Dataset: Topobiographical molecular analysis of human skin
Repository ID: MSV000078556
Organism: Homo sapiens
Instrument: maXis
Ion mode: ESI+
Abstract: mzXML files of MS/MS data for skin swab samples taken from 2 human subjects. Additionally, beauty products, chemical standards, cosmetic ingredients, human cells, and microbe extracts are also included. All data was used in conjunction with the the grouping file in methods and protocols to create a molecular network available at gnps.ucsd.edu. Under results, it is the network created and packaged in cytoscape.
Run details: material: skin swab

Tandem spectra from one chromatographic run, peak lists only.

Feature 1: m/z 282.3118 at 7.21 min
"247.242","999"
"265.251","534"
"149.132","370"
"111.079","300"
"156.140","295"
"240.233","235"
"226.214","205"
"248.244","205"
"266.254","205"
"111.118","195"
"125.098","185"
"109.101","175"
"121.099","175"
"184.172","175"
"137.132","155"
"114.093","145"
"139.112","130"
"108.087","125"
"177.157","125"
"181.192","125"
"194.184","125"
"142.131","120"

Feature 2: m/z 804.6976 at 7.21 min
"787.582","999"
"788.585","506"
"133.087","279"
"177.114","256"
"285.276","215"
"789.580","178"
"397.247","136"
"286.280","134"
"801.505","114"
"265.167","107"
"591.357","105"
"309.191","101"
"353.218","99"
"441.261","97"
"329.305","91"
"161.117","87"
"592.357","81"
"221.142","76"
"241.255","74"
"261.108","74"
"485.299","72"
"373.323","56"

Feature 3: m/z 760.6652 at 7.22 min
"743.552","999"
"744.555","487"
"133.087","248"
"177.112","149"
"265.165","138"
"757.465","138"
"309.184","124"
"547.337","113"
"745.562","96"
"329.304","83"
"567.436","83"
"655.503","83"
"441.264","80"
"397.252","78"
"699.507","76"
"353.212","71"
"746.558","71"
"267.166","64"
"752.390","64"
"235.103","62"
"285.280","62"
"286.280","62"

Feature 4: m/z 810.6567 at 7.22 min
"807.627","999"
"806.610","779"
"790.592","380"
"499.222","290"
"658.424","280"
"777.523","280"
"123.035","260"
"391.765","260"
"808.546","250"
"286.285","240"
"307.690","240"
"788.395","240"
"253.074","230"
"808.406","230"
"808.584","230"
"237.200","220"
"241.166","220"
"412.162","220"
"230.112","210"
"372.980","210"
"495.338","210"
"601.322","210"

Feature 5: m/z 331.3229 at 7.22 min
"149.059","999"
"105.034","330"
"313.274","173"
"150.066","125"
"239.238","92"
"280.688","56"
"240.244","54"
"106.035","52"
"126.135","52"
"134.949","52"
"197.158","50"
"209.124","48"
"111.032","46"
"266.027","46"
"176.146","44"
"258.259","44"
"202.903","42"
"321.689","42"
"292.978","40"
"314.274","40"

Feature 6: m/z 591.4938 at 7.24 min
"411.362","999"
"412.366","264"
"429.372","111"
"430.373","47"
"413.368","39"
"107.050","30"
"175.110","29"

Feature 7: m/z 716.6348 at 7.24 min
"699.525","999"
"700.531","376"
"133.085","198"
"329.301","138"
"221.138","133"
"285.283","127"
"177.112","111"
"353.217","106"
"503.304","104"
"241.251","101"
"701.530","101"
"309.191","94"
"265.165","93"
"397.240","75"
"702.542","72"
"713.426","63"
"506.413","60"
"713.465","60"
"398.253","55"
"205.140","46"
"417.357","46"
"655.494","46"

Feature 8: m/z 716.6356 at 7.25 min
"699.524","999"
"700.529","691"
"133.085","297"
"285.277","284"
"177.113","230"
"329.302","159"
"503.303","145"
"701.531","125"
"309.193","114"
"221.136","106"
"397.243","88"
"265.167","87"
"117.093","74"
"441.269","73"
"713.434","57"
"241.254","54"
"702.525","53"
"286.282","49"
"330.309","48"
"353.213","47"
"223.157","44"
"459.272","44"

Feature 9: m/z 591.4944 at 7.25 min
"411.362","999"
"412.365","382"
"429.373","88"
"413.369","50"
"430.378","39"
"589.423","34"
"135.117","33"
"145.046","33"
"431.377","32"
"157.100","31"
"253.195","30"
"159.117","29"
"95.085","28"
"105.072","28"
"107.049","26"
"131.083","23"
"410.341","22"
"366.146","21"
"412.962","21"

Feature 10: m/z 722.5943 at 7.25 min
"718.562","999"
"719.555","909"
"701.506","336"
"720.566","303"
"135.086","237"
"660.354","237"
"719.461","237"
"357.286","229"
"531.203","221"
"661.290","221"
"327.755","213"
"609.659","213"
"343.154","205"
"287.009","196"
"439.368","196"
"600.688","196"
"702.489","196"
"109.105","188"
"163.117","188"
"269.717","188"
"279.227","188"
"331.169","180"

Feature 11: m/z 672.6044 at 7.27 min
"655.499","999"
"656.504","410"
"133.086","274"
"329.305","202"
"177.113","187"
"285.280","175"
"221.138","166"
"657.504","115"
"265.163","102"
"459.281","102"
"353.217","61"
"241.251","55"
"309.192","51"
"460.283","51"
"371.229","43"
"415.253","37"
"330.304","34"
"117.093","33"
"223.153","33"
"373.337","31"
"397.246","29"
"286.282","27"

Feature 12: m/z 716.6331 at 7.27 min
"699.528","999"
"700.531","572"
"285.280","365"
"503.304","249"
"133.085","187"
"285.011","153"
"353.230","149"
"117.092","108"
"307.154","104"
"368.146","104"
"286.288","100"
"329.309","100"
"553.352","100"
"134.091","95"
"177.113","95"
"359.311","95"
"630.927","95"
"674.098","95"
"701.531","95"
"111.115","91"
"197.230","91"
"209.124","91"

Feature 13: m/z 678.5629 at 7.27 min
"365.136","999"
"337.107","602"
"366.137","323"
"675.536","155"
"674.531","106"
"338.107","92"
"657.507","77"
"222.150","63"
"676.531","52"
"334.790","47"
"199.148","38"
"314.864","37"
"267.209","36"
"307.690","36"
"381.752","34"
"105.035","32"
"121.065","32"
"134.091","32"
"173.098","32"
"190.105","32"
"411.303","32"
"460.274","32"

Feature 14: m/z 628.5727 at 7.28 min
"611.472","999"
"612.476","253"
"285.281","235"
"415.258","134"
"613.485","133"
"133.086","115"
"221.138","112"
"177.112","101"
"309.193","99"
"329.301","89"
"625.392","84"
"117.090","65"
"416.257","64"
"353.213","63"
"286.281","57"
"265.163","55"
"241.256","52"
"134.088","51"
"310.193","46"
"371.230","44"
"435.369","43"
"567.451","43"

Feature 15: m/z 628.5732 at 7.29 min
"611.473","999"
"612.475","458"
"133.086","238"
"177.112","196"
"285.278","172"
"415.254","162"
"329.305","143"
"221.138","130"
"265.162","106"
"613.479","83"
"309.190","80"
"353.219","58"
"416.255","46"
"197.223","45"
"161.117","42"
"567.446","41"
"117.091","41"
"523.422","39"
"373.332","36"
"327.202","35"
"479.393","33"
"614.485","33"

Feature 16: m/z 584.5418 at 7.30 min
"567.448","999"
"568.450","331"
"371.229","178"
"285.279","161"
"177.111","128"
"329.305","119"
"265.166","102"
"569.452","78"
"372.231","62"
"221.138","57"
"286.283","52"
"523.423","52"
"133.085","51"
"241.251","51"
"117.093","45"
"327.200","41"
"330.312","40"
"479.395","39"
"197.228","36"
"134.090","35"
"141.163","35"
"283.175","32"

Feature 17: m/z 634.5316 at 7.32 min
"337.106","999"
"631.502","919"
"631.428","839"
"262.256","719"
"453.694","579"
"191.179","540"
"569.217","500"
"574.332","500"
"632.474","500"
"399.199","479"
"283.265","459"
"95.049","440"
"238.048","440"
"293.212","440"
"109.101","420"
"207.059","420"
"295.235","420"
"334.255","420"
"173.130","400"
"400.336","400"
"413.335","400"
"538.375","400"

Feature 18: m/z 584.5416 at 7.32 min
"567.446","999"
"568.448","303"
"285.278","164"
"133.086","142"
"371.228","127"
"177.112","109"
"221.140","109"
"329.305","86"
"569.453","67"
"265.165","52"
"523.424","51"
"241.251","45"
"372.229","39"
"197.225","38"
"286.278","38"
"479.390","37"
"117.090","36"
"309.190","35"
"239.147","31"
"373.333","31"
"327.198","22"
"242.257","22"

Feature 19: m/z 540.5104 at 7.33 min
"523.420","999"
"524.423","336"
"327.201","150"
"133.086","145"
"285.278","131"
"329.305","115"
"177.112","104"
"525.431","74"
"221.139","54"
"330.307","41"
"265.165","38"
"328.206","35"
"117.088","30"
"241.252","28"
"479.399","28"
"197.227","24"
"309.189","24"

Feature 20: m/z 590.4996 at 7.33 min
"411.367","999"
"413.370","476"
"587.415","428"
"277.144","416"
"394.351","357"
"549.864","333"
"489.822","321"
"121.062","285"
"171.066","285"
"136.062","274"
"227.088","274"
"163.148","262"
"233.083","262"
"523.395","262"
"143.085","250"
"153.046","250"
"209.129","250"
"353.066","250"
"409.108","250"
"308.154","238"
"462.247","238"
"544.867","238"

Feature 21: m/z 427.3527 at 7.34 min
"411.363","999"
"119.091","933"
"227.112","899"
"247.822","899"
"93.073","833"
"111.114","833"
"372.254","833"
"425.333","833"
"241.120","799"
"165.135","766"
"204.182","766"
"212.142","766"
"217.190","766"
"310.312","766"
"390.310","766"
"409.385","766"
"132.090","733"
"261.111","733"
"327.197","733"
"412.025","733"
"145.106","699"
"274.951","699"

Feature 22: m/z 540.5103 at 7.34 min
"523.420","999"
"524.425","299"
"133.085","236"
"327.201","230"
"177.112","152"
"285.281","131"
"329.305","73"
"221.138","67"
"525.426","64"
"283.175","45"
"286.285","36"
"265.164","35"
"435.366","32"
"328.205","32"
"330.308","32"
"241.252","29"
"479.393","26"
"197.230","23"
"309.190","21"

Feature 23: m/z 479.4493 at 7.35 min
"133.085","999"
"177.114","429"
"285.275","425"
"283.178","407"
"265.165","316"
"329.303","218"
"221.137","214"
"284.177","207"
"195.123","160"
"436.365","142"
"241.255","134"
"178.113","124"
"423.329","124"
"117.091","98"
"339.184","91"
"125.129","87"
"166.087","87"
"177.161","87"
"193.102","87"
"435.372","87"
"476.357","87"
"111.112","84"

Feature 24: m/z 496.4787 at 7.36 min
"479.394","999"
"480.399","263"
"283.176","199"
"133.086","156"
"285.279","134"
"177.112","95"
"329.306","54"
"481.401","47"
"241.252","37"
"221.139","32"
"239.147","28"
"284.179","25"

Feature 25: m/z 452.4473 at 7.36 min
"435.368","999"
"239.149","355"
"436.373","269"
"133.086","142"
"177.111","108"
"285.279","83"
"329.304","68"
"195.124","53"
"241.251","47"
"240.151","37"
"437.377","34"
"221.136","32"
"127.147","25"
"391.344","24"
"347.318","22"

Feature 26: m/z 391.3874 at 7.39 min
"195.123","999"
"133.086","507"
"177.112","302"
"151.099","115"
"377.324","112"
"107.069","109"
"221.156","87"
"285.281","85"
"127.153","81"
"139.148","78"
"197.119","75"
"211.127","75"
"331.328","72"
"241.252","63"
"347.306","63"
"125.133","60"
"177.158","60"
"195.011","57"
"329.299","57"
"355.124","57"
"389.310","57"
"197.223","51"

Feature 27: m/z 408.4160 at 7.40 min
"391.342","999"
"392.346","395"
"195.124","366"
"133.085","281"
"177.110","95"
"285.279","78"
"393.347","54"
"197.225","50"
"151.097","45"
"196.126","38"
"178.116","31"
"141.166","28"
"134.089","27"
"286.283","22"

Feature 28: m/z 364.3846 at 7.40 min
"151.097","999"
"347.316","678"
"133.085","306"
"285.279","151"
"348.326","125"
"152.100","104"
"197.225","104"
"241.250","84"
"127.147","72"
"349.324","46"
"141.162","44"
"153.106","40"
"107.071","38"
"113.133","37"
"163.074","34"
"245.069","34"
"299.036","34"
"299.277","34"
"173.093","32"
"213.218","32"
"329.287","32"
"239.231","31"

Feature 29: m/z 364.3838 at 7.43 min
"151.097","999"
"133.085","604"
"347.320","453"
"243.100","360"
"153.108","290"
"152.103","279"
"270.149","279"
"348.313","279"
"165.079","256"
"275.254","232"
"121.098","221"
"141.160","221"
"155.110","221"
"164.076","221"
"231.962","221"
"325.304","221"
"349.320","221"

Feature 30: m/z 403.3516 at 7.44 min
"171.138","999"
"173.143","118"
"172.139","103"
"113.063","88"
"380.777","76"
"289.223","73"
"313.096","73"
"386.353","70"
"331.169","67"
"157.105","64"
"171.077","64"
"362.119","64"
"157.003","61"
"259.241","61"
"130.094","58"
"249.177","58"
"265.188","58"
"271.979","58"
"275.264","58"
"365.146","58"
"385.354","39"

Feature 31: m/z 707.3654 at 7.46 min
"365.135","999"
"366.139","359"
"367.138","81"
"96.905","70"
"109.063","68"
"705.468","65"
"255.214","63"
"105.033","56"
"215.906","56"
"304.251","56"
"337.102","56"
"365.017","56"
"185.076","54"
"213.119","54"
"225.046","54"
"440.368","54"
"448.193","54"
"189.109","52"
"211.124","52"
"347.195","52"
"373.107","52"
"615.347","52"

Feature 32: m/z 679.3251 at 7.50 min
"365.135","999"
"337.105","629"
"366.137","214"
"367.137","108"
"338.111","58"
"335.191","57"
"467.267","47"
"101.061","32"
"334.219","32"
"677.471","32"
"121.102","31"
"167.113","31"
"109.067","30"
"303.159","29"
"339.114","29"
"468.294","29"
"518.281","29"
"119.086","27"
"183.112","26"
"337.057","26"
"217.768","25"
"417.256","25"

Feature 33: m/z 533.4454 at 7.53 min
"309.280","999"
"524.872","782"
"525.376","488"
"527.349","419"
"310.282","371"
"531.330","197"
"133.082","177"
"525.879","177"
"123.115","161"
"311.292","153"
"337.100","153"
"527.847","153"
"313.268","137"
"531.372","117"
"80.083","109"
"155.107","109"
"378.774","109"
"311.263","105"
"384.285","105"
"170.085","97"
"173.072","97"
"297.179","97"

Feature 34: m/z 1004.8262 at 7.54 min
"309.277","999"
"310.284","337"
"365.126","179"
"988.695","166"
"311.286","142"
"987.655","129"
"441.396","112"
"301.055","108"
"177.090","104"
"145.099","100"
"187.151","100"
"133.100","96"
"253.210","96"
"165.086","87"
"121.096","83"
"170.005","83"
"237.044","83"
"553.245","83"
"563.374","83"
"690.442","83"
"766.728","83"
"179.077","79"

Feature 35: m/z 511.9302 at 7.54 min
"309.280","999"
"503.361","233"
"502.858","225"
"505.338","203"
"310.281","192"
"510.407","149"
"503.860","122"
"505.840","103"
"510.349","92"
"504.366","87"
"509.376","79"
"191.179","76"
"509.346","76"
"358.158","73"
"232.128","70"
"299.284","70"
"506.850","70"
"121.104","68"
"422.798","68"
"97.099","62"
"193.122","62"
"196.079","62"

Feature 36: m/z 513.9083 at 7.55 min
"309.280","999"
"511.872","618"
"505.336","438"
"502.856","432"
"511.374","296"
"503.364","290"
"310.280","249"
"505.843","246"
"370.734","158"
"512.362","158"
"503.862","154"
"479.226","107"
"124.085","101"
"233.081","101"
"366.112","98"
"481.347","91"
"495.339","91"
"373.718","88"
"393.214","88"
"276.156","85"
"386.299","85"
"133.091","82"

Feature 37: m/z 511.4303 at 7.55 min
"309.279","999"
"502.856","485"
"503.357","350"
"505.336","274"
"505.839","266"
"370.733","219"
"310.282","215"
"444.346","126"
"323.274","122"
"411.275","122"
"196.087","118"
"174.068","114"
"266.131","114"
"506.351","114"
"504.456","110"
"232.128","105"
"276.152","105"
"315.139","105"
"320.228","105"
"102.063","101"
"503.858","101"
"131.073","97"

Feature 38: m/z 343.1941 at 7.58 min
"163.075","999"
"105.033","507"
"164.082","361"
"322.238","77"
"206.156","74"
"104.883","69"
"323.274","69"
"212.090","66"
"325.276","66"
"280.062","63"
"106.038","60"
"162.955","60"
"207.173","60"
"273.213","60"
"341.271","60"
"223.203","54"
"240.229","54"
"341.095","40"

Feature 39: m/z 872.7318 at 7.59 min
"309.279","999"
"310.280","359"
"855.613","202"
"337.100","103"
"121.109","96"
"163.153","90"
"856.623","86"
"155.100","83"
"163.074","83"
"197.124","83"
"219.055","83"
"311.290","83"
"479.252","83"
"159.117","80"
"246.229","80"
"595.346","80"
"109.103","76"
"279.164","76"
"131.064","73"
"141.113","73"
"261.114","73"
"292.199","73"

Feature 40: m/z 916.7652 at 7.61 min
"309.277","999"
"789.986","985"
"675.981","917"
"453.946","616"
"677.970","616"
"249.922","561"
"175.986","534"
"543.970","520"
"245.935","465"
"433.939","452"
"481.401","452"
"438.356","438"
"341.929","424"
"342.927","383"
"566.950","383"
"392.348","356"
"409.357","356"
"563.966","356"
"135.117","342"
"161.090","342"
"183.122","342"
"250.915","342"

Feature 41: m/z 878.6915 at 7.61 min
"874.632","999"
"309.278","882"
"595.344","783"
"311.285","764"
"365.134","705"
"307.115","549"
"570.370","509"
"272.947","490"
"261.116","470"
"320.196","470"
"488.230","470"
"196.040","451"
"287.154","431"
"422.213","431"
"199.091","411"
"347.159","411"
"418.260","411"
"234.997","392"
"254.220","392"
"310.283","392"
"399.294","392"
"523.145","392"

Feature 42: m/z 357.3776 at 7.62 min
"163.074","999"
"321.313","679"
"303.302","440"
"219.209","262"
"153.127","225"
"105.033","222"
"209.188","200"
"195.171","185"
"135.119","171"
"139.113","171"
"233.221","160"
"185.154","158"
"149.131","145"
"95.087","127"
"177.163","127"
"265.257","122"
"304.303","122"
"269.244","120"
"196.177","118"
"167.145","116"
"322.316","116"
"223.207","102"

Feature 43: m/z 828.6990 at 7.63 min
"309.278","999"
"310.281","214"
"811.579","127"
"812.572","119"
"353.307","59"
"813.597","50"
"123.115","43"
"311.284","40"
"427.344","40"
"469.329","37"
"109.101","36"
"354.304","36"
"775.535","36"
"335.294","35"
"825.967","34"
"115.108","32"
"558.843","32"
"539.322","31"
"443.357","30"
"825.729","30"
"112.093","29"
"227.124","29"

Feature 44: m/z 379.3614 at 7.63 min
"337.105","999"
"133.091","879"
"313.207","759"
"377.302","659"
"250.085","559"
"179.087","480"
"233.229","480"
"279.221","480"
"305.285","480"
"321.318","480"
"175.145","459"
"191.187","459"
"333.310","459"
"107.009","439"
"151.097","439"
"217.194","439"
"223.120","439"
"343.287","439"
"247.163","419"
"248.076","419"
"251.089","419"
"331.213","419"

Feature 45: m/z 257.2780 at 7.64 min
"103.074","999"
"117.090","455"
"131.106","398"
"187.168","379"
"163.146","347"
"139.110","334"
"163.075","293"
"177.165","293"
"153.127","267"
"149.133","261"
"173.153","258"
"201.184","242"
"123.118","220"
"125.096","220"
"135.116","216"
"237.217","213"
"101.059","201"
"121.099","197"
"97.064","191"
"109.099","191"
"145.121","185"
"219.212","185"

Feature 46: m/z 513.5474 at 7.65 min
"239.236","999"
"257.249","769"
"511.347","318"
"510.352","296"
"109.102","218"
"275.261","168"
"258.251","162"
"240.237","156"
"111.118","152"
"187.151","112"
"165.164","106"
"475.317","96"
"254.119","93"
"200.151","78"
"293.175","78"
"106.034","75"
"125.133","75"
"159.115","75"
"221.224","75"
"299.274","75"
"371.231","75"
"451.348","75"

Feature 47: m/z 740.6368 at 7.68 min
"309.279","999"
"723.525","334"
"310.283","250"
"724.530","230"
"738.458","146"
"338.100","132"
"133.087","130"
"463.252","93"
"311.281","75"
"337.110","75"
"265.169","71"
"365.142","64"
"291.278","61"
"297.165","61"
"334.652","61"
"423.293","61"
"429.229","61"
"139.145","59"
"176.107","59"
"273.259","59"
"299.274","57"
"703.945","57"

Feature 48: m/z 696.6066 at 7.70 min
"309.277","999"
"679.496","233"
"310.281","115"
"177.116","69"
"680.504","67"
"133.087","65"
"221.134","62"
"381.104","61"
"309.194","52"
"693.483","52"
"115.081","51"
"417.207","49"
"681.503","47"
"300.693","46"
"353.104","46"
"574.467","46"
"615.303","46"
"97.099","41"
"123.119","41"
"321.176","41"
"105.031","39"
"131.087","39"

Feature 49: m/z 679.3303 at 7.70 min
"365.136","999"
"337.104","587"
"366.139","359"
"338.106","132"
"309.276","58"
"367.141","36"
"310.280","28"
"368.148","25"
"677.438","23"
"339.111","22"

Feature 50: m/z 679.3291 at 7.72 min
"365.135","999"
"337.105","787"
"366.140","389"
"338.107","152"
"367.145","66"
"258.976","56"
"677.417","51"
"301.894","48"
"425.347","48"
"136.078","45"
"339.108","45"
"388.345","45"
"132.827","40"
"404.220","40"
"445.298","40"
"165.125","38"
"213.160","38"
"269.192","38"
"342.286","38"
"537.329","36"
"147.079","35"
"309.258","35"

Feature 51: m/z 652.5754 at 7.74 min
"337.105","999"
"338.105","168"
"309.277","97"
"339.110","68"
"635.481","51"
"310.285","40"
"637.484","40"
"246.148","35"
"133.086","34"
"560.405","34"
"649.439","34"
"489.281","29"
"497.283","29"
"649.932","29"
"353.209","28"
"416.213","28"
"153.133","27"
"205.779","27"
"184.036","25"
"336.827","25"
"359.220","25"
"415.244","25"

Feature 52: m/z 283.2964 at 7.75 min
"247.244","999"
"135.117","859"
"125.095","489"
"177.165","393"
"107.087","356"
"121.101","356"
"139.111","322"
"163.148","280"
"153.130","267"
"265.255","257"
"95.087","246"
"109.099","240"
"205.198","222"
"195.179","219"
"149.132","202"
"157.124","202"
"97.101","192"
"191.179","178"
"167.142","175"
"125.134","157"
"150.137","144"
"111.083","140"

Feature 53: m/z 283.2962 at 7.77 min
"265.252","999"
"247.241","825"
"149.133","523"
"125.096","485"
"181.158","469"
"121.101","411"
"139.109","353"
"163.148","353"
"109.101","350"
"153.126","350"
"209.189","350"
"167.142","334"
"137.133","324"
"191.179","305"
"195.175","283"
"177.162","273"
"129.089","270"
"135.118","254"
"95.086","250"
"111.116","250"
"266.259","244"
"111.080","235"

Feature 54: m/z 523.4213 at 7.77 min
"211.090","999"
"521.344","939"
"521.377","670"
"309.276","530"
"310.285","410"
"313.277","400"
"228.132","360"
"125.097","290"
"251.126","270"
"311.290","260"
"394.225","260"
"521.209","260"
"480.359","240"
"317.126","230"
"113.127","220"
"195.130","220"
"483.340","220"
"160.082","210"
"209.130","210"
"230.049","210"
"246.154","210"
"469.039","210"

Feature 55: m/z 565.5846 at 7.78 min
"265.251","999"
"309.276","695"
"283.264","556"
"247.242","351"
"266.258","282"
"529.500","260"
"284.265","172"
"547.426","168"
"157.123","150"
"251.127","146"
"530.491","139"
"548.511","139"
"171.135","132"
"563.383","132"
"213.188","128"
"547.497","128"
"547.530","124"
"227.202","121"
"96.101","95"
"249.142","95"
"523.417","95"
"99.079","91"

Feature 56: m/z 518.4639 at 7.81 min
"313.273","999"
"245.139","935"
"227.128","848"
"483.369","492"
"246.142","243"
"243.126","190"
"314.278","160"
"484.373","160"
"485.374","157"
"481.348","148"
"309.275","145"
"228.128","118"
"331.295","95"
"370.258","92"
"237.190","87"
"313.729","87"
"353.717","87"
"95.085","81"
"125.106","78"
"227.055","78"
"103.078","73"
"481.283","73"

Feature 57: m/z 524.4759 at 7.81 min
"479.396","999"
"522.344","920"
"283.171","404"
"373.333","393"
"521.354","382"
"507.389","314"
"133.087","281"
"228.216","281"
"284.181","281"
"111.116","269"
"130.087","269"
"177.114","269"
"123.112","258"
"309.209","258"
"205.105","247"
"457.199","247"
"500.836","247"
"285.269","236"
"512.945","236"
"95.080","224"
"127.145","224"
"150.094","224"

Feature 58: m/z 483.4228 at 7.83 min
"141.113","999"
"95.086","793"
"227.129","777"
"480.385","714"
"467.378","682"
"171.100","650"
"481.349","602"
"481.393","555"
"465.377","460"
"205.197","444"
"239.244","428"
"97.100","397"
"135.080","380"
"466.379","380"
"297.288","365"
"111.118","349"
"225.034","349"
"96.089","333"
"149.126","333"
"205.112","333"
"240.237","333"
"331.197","333"

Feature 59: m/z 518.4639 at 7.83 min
"483.366","999"
"227.128","831"
"245.138","613"
"484.370","294"
"313.273","260"
"481.351","242"
"228.130","193"
"246.144","150"
"485.374","132"
"482.361","126"
"314.273","108"
"125.097","99"
"244.127","81"
"97.101","72"
"123.081","63"
"516.847","63"
"109.102","61"
"227.182","61"
"477.347","61"
"245.100","56"
"229.118","54"
"232.131","54"

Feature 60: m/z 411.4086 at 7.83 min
"107.085","999"
"157.102","650"
"394.329","523"
"107.052","492"
"311.665","492"
"119.089","444"
"91.056","412"
"267.235","396"
"347.351","396"
"161.102","365"
"173.135","349"
"256.180","349"
"339.312","349"
"131.088","333"
"139.150","333"
"211.104","333"
"351.212","333"
"366.279","333"
"109.096","317"
"229.190","317"
"383.139","317"
"408.963","317"

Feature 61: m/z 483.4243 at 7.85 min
"227.128","999"
"171.102","810"
"239.240","765"
"109.102","648"
"141.112","549"
"239.147","540"
"189.109","531"
"240.236","531"
"435.372","531"
"125.100","495"
"465.370","495"
"97.101","360"
"481.342","360"
"283.174","351"
"436.378","351"
"445.374","315"
"95.083","288"
"481.390","288"
"437.369","270"
"480.400","270"
"463.409","261"
"333.706","252"

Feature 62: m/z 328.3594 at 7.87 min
"310.308","999"
"149.060","669"
"111.115","568"
"240.228","321"
"275.277","312"
"112.118","284"
"183.143","275"
"325.695","257"
"98.105","247"
"128.109","238"
"297.182","238"
"285.279","229"
"137.131","220"
"201.060","220"
"286.288","220"
"136.122","211"
"150.138","211"
"165.125","211"
"171.155","211"
"198.007","211"
"105.064","202"
"159.067","202"

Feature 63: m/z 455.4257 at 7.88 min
"453.342","999"
"239.233","971"
"240.238","944"
"435.305","944"
"361.333","832"
"199.131","777"
"341.322","777"
"163.077","749"
"437.338","749"
"333.688","721"
"125.095","693"
"141.116","693"
"194.132","693"
"107.072","666"
"133.086","666"
"394.020","666"
"430.160","666"
"170.129","638"
"203.149","638"
"365.309","638"
"417.069","638"
"438.351","638"
